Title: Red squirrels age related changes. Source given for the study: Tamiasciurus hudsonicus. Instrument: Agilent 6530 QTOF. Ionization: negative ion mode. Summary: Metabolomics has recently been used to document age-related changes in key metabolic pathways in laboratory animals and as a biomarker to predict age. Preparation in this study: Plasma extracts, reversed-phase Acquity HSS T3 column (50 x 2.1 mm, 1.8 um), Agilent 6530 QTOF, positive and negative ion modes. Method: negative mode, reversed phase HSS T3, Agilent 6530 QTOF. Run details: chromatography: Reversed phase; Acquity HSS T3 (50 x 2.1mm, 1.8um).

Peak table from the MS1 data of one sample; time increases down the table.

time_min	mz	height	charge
22.89	524.433	2.4e3	-
22.89	888.570	2.3e3	-
22.89	779.544	2.2e3	-
22.89	390.129	2.2e3	-
22.89	935.673	2.1e3	1
22.89	757.502	1.6e3	-
22.89	782.527	1.6e3	-
22.89	959.677	1.5e3	-
22.90	726.396	2.5e3	1
22.90	502.179	2.5e3	-
22.90	767.568	1.5e3	-
22.91	586.272	5.0e3	1
22.91	550.298	4.8e3	-
22.91	525.331	3.1e3	-
22.91	385.187	3.0e3	-
22.91	608.301	2.5e3	-
22.91	566.260	2.4e3	-
22.91	979.700	1.5e3	-
22.91	641.398	1.5e3	-
22.92	567.302	4.9e3	-
22.92	589.283	2.1e3	-
22.92	590.282	1.4e3	-
22.93	134.894	9.0e3	-
22.93	674.387	4.2e3	-
22.93	664.426	2.8e3	-
22.93	574.298	2.1e3	-
22.95	426.172	5.5e3	1
22.95	443.323	4.0e3	-
22.95	707.464	2.9e3	-
22.95	293.183	2.0e3	-
22.95	748.452	1.9e3	-
22.95	619.456	1.9e3	-
22.95	667.508	1.9e3	-
22.95	409.185	1.5e3	-
22.96	355.266	1.0e4	-
22.96	533.387	8.5e3	1
22.96	413.363	7.6e3	-
22.96	470.342	5.6e3	-
22.96	193.857	5.4e3	-
22.96	487.339	5.4e3	-
22.96	883.705	5.1e3	1
22.96	611.470	5.1e3	-
22.96	407.349	4.8e3	-
22.96	559.401	4.6e3	-
22.96	397.224	3.8e3	-
22.96	457.331	3.4e3	1
22.96	775.557	3.3e3	-
22.96	179.056	3.1e3	-
22.96	644.437	3.1e3	-
22.96	407.123	3.0e3	-
22.96	610.473	3.0e3	-
22.96	453.359	2.9e3	-
22.96	764.524	2.6e3	1
22.96	217.031	2.4e3	-
22.96	917.678	2.3e3	1
22.96	715.447	2.1e3	-
22.96	899.666	2.1e3	-
22.96	686.405	2.0e3	-
22.96	709.470	2.0e3	-
22.96	805.576	1.9e3	-
22.96	603.445	1.9e3	-
22.96	401.334	1.9e3	-
22.96	785.531	1.8e3	1
22.96	595.299	1.8e3	-
22.96	733.474	1.8e3	-
22.96	380.171	1.5e3	-
22.96	788.535	1.5e3	-
22.96	162.838	1.5e3	-
22.96	766.534	1.5e3	-
22.96	796.529	1.5e3	-
22.96	114.934	1.4e3	-
22.97	438.140	1.0e4	1
22.97	417.224	1.0e4	-
22.97	901.679	1.0e4	1
22.97	889.723	9.8e3	1
22.97	523.433	9.6e3	1
22.97	547.435	8.2e3	1
22.97	704.432	7.6e3	1
22.97	468.183	7.3e3	1
22.97	662.422	7.0e3	-
22.97	215.033	7.0e3	-
22.97	543.405	6.5e3	1
22.97	321.222	6.3e3	-
22.97	926.703	6.0e3	1
22.97	403.310	5.9e3	-
22.97	663.427	5.6e3	-
22.97	639.553	5.4e3	-
22.97	398.157	4.8e3	-
22.97	665.429	4.8e3	1
22.97	379.173	4.3e3	-
22.97	957.710	4.0e3	1
22.97	583.453	4.0e3	-
22.97	455.335	4.0e3	-
22.97	446.087	3.8e3	-
22.97	655.428	3.4e3	-
22.97	721.460	3.4e3	1
22.97	588.443	3.1e3	-
22.97	323.189	3.1e3	-
22.97	419.337	3.0e3	-
22.97	409.121	2.8e3	-
22.97	727.606	2.8e3	-
22.97	940.687	2.8e3	1
22.97	464.344	2.7e3	-
22.97	462.347	2.7e3	-
22.97	645.446	2.7e3	-
22.97	773.558	2.7e3	1
22.97	551.412	2.6e3	-
22.97	778.517	2.6e3	1
22.97	579.447	2.5e3	-
22.97	682.431	2.5e3	-
22.97	657.413	2.4e3	-
22.97	684.424	2.4e3	-
22.97	601.436	2.2e3	-
22.97	931.655	2.1e3	-
22.97	807.518	2.0e3	-
22.97	969.668	1.9e3	1
22.97	787.541	1.8e3	-
22.97	835.541	1.7e3	1
22.97	808.520	1.7e3	-
22.97	463.008	1.6e3	-
22.97	814.530	1.5e3	-
22.97	812.512	1.5e3	-
22.97	911.602	1.5e3	-
22.97	444.171	8.9e3	1
22.97	191.861	5.8e3	-
22.97	458.154	5.1e3	1
22.97	475.369	4.3e3	-
22.97	410.180	3.8e3	-
22.97	951.692	3.1e3	1
22.97	407.194	3.1e3	-
22.97	643.444	3.0e3	-
22.97	680.426	2.8e3	-
22.97	416.143	2.8e3	-
22.97	694.419	2.4e3	1
22.97	110.976	2.3e3	-
22.97	419.146	1.7e3	-
22.97	195.853	1.7e3	-
22.98	485.337	4.8e3	1
22.98	752.412	2.8e3	1
22.98	297.244	2.8e3	-
22.98	529.362	2.6e3	-
22.98	102.936	1.5e3	-
22.99	495.377	6.6e3	-
22.99	411.201	3.0e3	-
22.99	674.398	2.1e3	-
22.99	131.047	1.9e3	-
22.99	435.186	1.7e3	-
23.00	450.164	4.7e3	-
23.00	399.252	3.9e3	-
23.00	530.277	3.6e3	-
23.00	740.471	2.4e3	-
23.00	547.279	1.4e3	-
23.01	431.188	3.6e3	1
23.01	574.300	2.9e3	-
23.01	464.184	1.7e3	-
23.01	556.290	1.6e3	-
23.01	575.314	1.6e3	-
23.01	485.211	1.5e3	-
23.02	487.323	5.8e3	1
23.02	451.353	4.4e3	1
23.02	597.459	4.0e3	-
23.02	429.180	2.9e3	-
23.02	489.339	2.3e3	-
23.02	658.383	1.5e3	-
23.02	600.312	1.5e3	-
23.03	598.454	1.7e3	-
23.04	174.956	1.9e3	-
23.04	497.367	1.9e3	-
23.05	388.149	2.2e3	-
23.05	337.237	2.1e3	-
23.05	620.332	1.7e3	-
23.05	369.172	1.7e3	1
23.05	442.202	1.6e3	-
23.05	315.253	1.4e3	-
23.06	492.377	8.0e3	-
23.06	592.296	1.7e3	-
23.06	552.313	1.7e3	-
23.06	549.300	1.4e3	-
23.07	421.362	4.8e3	-
23.07	691.401	3.5e3	-
23.07	343.241	3.4e3	-
23.07	426.166	2.3e3	-
23.07	525.292	2.0e3	-
23.07	527.345	1.9e3	-
23.07	591.299	1.6e3	-
23.07	375.252	3.2e3	-
23.07	651.433	2.5e3	-
23.08	673.413	3.3e3	-
23.08	682.382	1.6e3	-
23.08	747.413	1.5e3	-
23.11	712.379	4.4e3	1
23.11	614.305	2.1e3	-
23.12	676.404	1.1e4	-
23.12	674.413	2.9e3	-
23.12	532.291	2.2e3	-
23.12	718.353	1.8e3	-
23.12	856.537	1.5e3	-
23.12	485.343	1.1e4	1
23.12	357.280	1.1e4	-
23.12	541.418	9.2e3	-
23.12	555.386	8.5e3	1
23.12	561.423	8.3e3	1
23.12	905.656	6.3e3	1
23.12	393.262	6.2e3	-
23.12	529.368	6.1e3	-
23.12	483.342	5.0e3	-
23.12	457.342	4.9e3	1
23.12	707.470	4.3e3	-
23.12	119.908	4.1e3	-
23.12	434.345	3.7e3	-
23.12	128.949	3.0e3	-
23.12	479.367	2.8e3	-
23.12	98.939	2.8e3	-
23.12	179.056	2.7e3	-
23.12	717.495	2.1e3	-
23.12	725.477	2.0e3	-
23.12	814.535	1.9e3	-
23.12	339.203	1.6e3	-
23.12	745.420	1.5e3	-
23.12	902.576	1.5e3	-
23.12	781.529	1.4e3	-
23.12	867.558	1.4e3	-
23.13	587.432	1.1e4	1
23.13	487.361	1.1e4	1
23.13	525.445	1.0e4	1
23.13	607.470	1.0e4	-
23.13	527.430	9.8e3	1
23.13	603.459	9.1e3	-
23.13	683.444	8.1e3	-
23.13	409.367	8.0e3	1
23.13	621.488	7.0e3	1
23.13	277.145	6.5e3	-
23.13	629.469	6.2e3	-
23.13	599.477	6.0e3	-
23.13	507.398	5.5e3	-
23.13	559.408	4.9e3	1
23.13	625.489	4.7e3	-
23.13	331.242	4.4e3	-
23.13	604.450	4.3e3	-
23.13	684.432	4.3e3	-
23.13	832.531	4.1e3	1
23.13	534.404	3.5e3	-
23.13	558.391	3.2e3	-
23.13	505.386	3.2e3	-
23.13	129.936	3.1e3	-
23.13	363.251	3.1e3	-
23.13	323.191	2.9e3	-
23.13	797.581	2.9e3	-
23.13	775.548	2.4e3	1
23.13	657.450	2.3e3	-
23.13	482.353	2.2e3	-
23.13	110.976	2.2e3	-
23.13	751.460	2.1e3	-
23.13	419.318	2.1e3	-
23.13	121.905	2.0e3	-
23.13	686.619	2.0e3	-
23.13	639.469	1.9e3	-
23.13	919.674	1.9e3	1
23.13	796.528	1.9e3	-
23.13	165.895	1.8e3	-
23.13	817.598	1.8e3	-
23.13	778.520	1.8e3	-
23.13	484.338	1.7e3	-
23.13	759.540	1.5e3	-
23.13	804.539	1.5e3	-
23.13	876.559	1.4e3	-
23.14	842.555	9.2e3	1
23.14	557.395	7.6e3	-
23.14	685.421	6.1e3	-
23.14	701.475	5.7e3	-
23.14	686.390	3.8e3	-
23.14	173.926	3.4e3	-
23.14	764.526	2.8e3	1
23.14	283.110	2.4e3	-
23.14	145.925	2.2e3	-
23.14	941.717	2.0e3	-
23.14	754.509	1.9e3	1
23.14	911.575	1.8e3	1
23.15	687.387	5.7e3	-
23.15	163.898	4.6e3	-
23.15	907.667	4.4e3	1
23.15	621.340	2.5e3	-
23.15	888.586	2.1e3	-
23.15	807.529	1.9e3	-
23.15	720.360	1.9e3	-
23.15	910.579	1.8e3	-
23.15	711.487	1.7e3	-
23.15	724.384	1.4e3	-
23.16	678.417	9.4e3	-
23.16	689.403	6.7e3	-
23.16	679.429	5.2e3	-
23.16	697.420	4.6e3	1
23.16	714.388	4.0e3	1
23.16	602.327	2.6e3	-
23.16	645.354	2.1e3	-
23.16	670.385	1.5e3	-
23.17	622.353	5.9e3	1
23.17	578.329	5.1e3	-
23.17	636.338	3.4e3	-
23.17	576.315	3.1e3	-
23.17	621.346	3.0e3	-
23.17	648.377	2.2e3	-
23.17	616.311	2.2e3	-
23.17	816.544	1.7e3	-
23.17	650.394	1.6e3	-
23.17	640.324	1.4e3	-
23.17	620.320	2.3e3	-
23.17	626.315	2.1e3	-
23.17	662.369	1.9e3	-
23.19	439.378	5.6e3	1
23.19	840.540	3.5e3	1
23.19	642.329	2.6e3	1
23.19	674.399	2.4e3	-
23.19	582.417	2.3e3	-
23.19	716.394	2.0e3	-
23.19	753.459	1.6e3	-
23.20	525.448	2.7e3	-
23.20	629.347	1.8e3	-
23.20	559.384	1.7e3	-
23.20	618.323	1.7e3	-
23.20	584.315	1.5e3	-
23.20	621.497	1.5e3	-
23.21	333.279	4.3e3	-
23.21	928.679	2.1e3	-
23.21	611.436	1.5e3	-
23.22	470.197	5.6e3	1
23.22	458.224	2.9e3	-
23.22	207.924	1.8e3	-
23.22	613.436	1.7e3	-
23.22	481.215	1.5e3	-
23.22	611.425	1.5e3	-
23.22	587.436	1.5e3	-
23.22	293.179	8.4e3	-
23.22	708.464	5.7e3	-
23.22	685.459	4.9e3	-
23.22	409.208	4.0e3	1
23.22	411.137	3.7e3	-
23.22	481.335	2.8e3	1
23.22	118.925	2.5e3	-
23.22	913.601	2.4e3	-
23.22	661.432	2.3e3	-
23.22	381.195	2.3e3	-
23.22	719.476	2.2e3	1
23.22	479.188	2.1e3	-
23.22	923.723	1.9e3	-
23.22	437.199	1.6e3	-
23.22	541.394	1.6e3	-
23.22	441.259	1.5e3	-
23.22	921.704	1.5e3	-
23.22	115.920	1.4e3	-
23.23	444.110	9.7e3	-
23.23	419.239	9.1e3	-
23.23	446.104	8.5e3	-
23.23	440.156	7.1e3	1
23.23	460.170	6.0e3	1
23.23	709.471	5.8e3	1
23.23	191.861	5.6e3	-
23.23	895.772	5.5e3	1
23.23	666.453	5.3e3	1
23.23	932.749	5.0e3	-
23.23	428.188	4.7e3	1
23.23	684.456	4.5e3	-
23.23	193.858	4.5e3	-
23.23	413.216	3.8e3	-
23.23	725.490	3.7e3	1
23.23	400.174	3.3e3	-
23.23	448.102	3.2e3	-
23.23	433.232	3.1e3	-
23.23	409.138	2.9e3	-
23.23	957.742	2.9e3	1
23.23	405.337	2.7e3	-
23.23	963.755	2.7e3	1
23.23	648.467	2.6e3	-
23.23	418.161	2.6e3	-
23.23	647.470	2.2e3	-
23.23	469.346	2.2e3	-
23.23	890.754	2.0e3	-
23.23	649.460	2.0e3	-
23.23	413.133	1.9e3	-
23.23	698.439	1.8e3	-
23.23	699.454	1.8e3	-
23.23	463.008	1.6e3	-
23.24	907.726	7.2e3	1
23.24	153.868	4.4e3	-
23.24	669.460	4.1e3	1
23.24	659.442	3.3e3	-
23.24	834.548	3.1e3	1
23.24	479.376	3.0e3	-
23.24	782.532	2.0e3	-
23.24	717.635	1.9e3	-
23.24	934.741	1.9e3	-
23.24	729.624	1.9e3	1
23.24	608.431	1.5e3	-
23.25	577.376	4.3e3	-
23.26	397.333	7.6e3	1
23.26	423.382	3.3e3	-
23.26	935.689	2.7e3	1
23.27	876.517	2.7e3	1
23.27	601.203	1.7e3	-
23.27	398.213	1.6e3	-
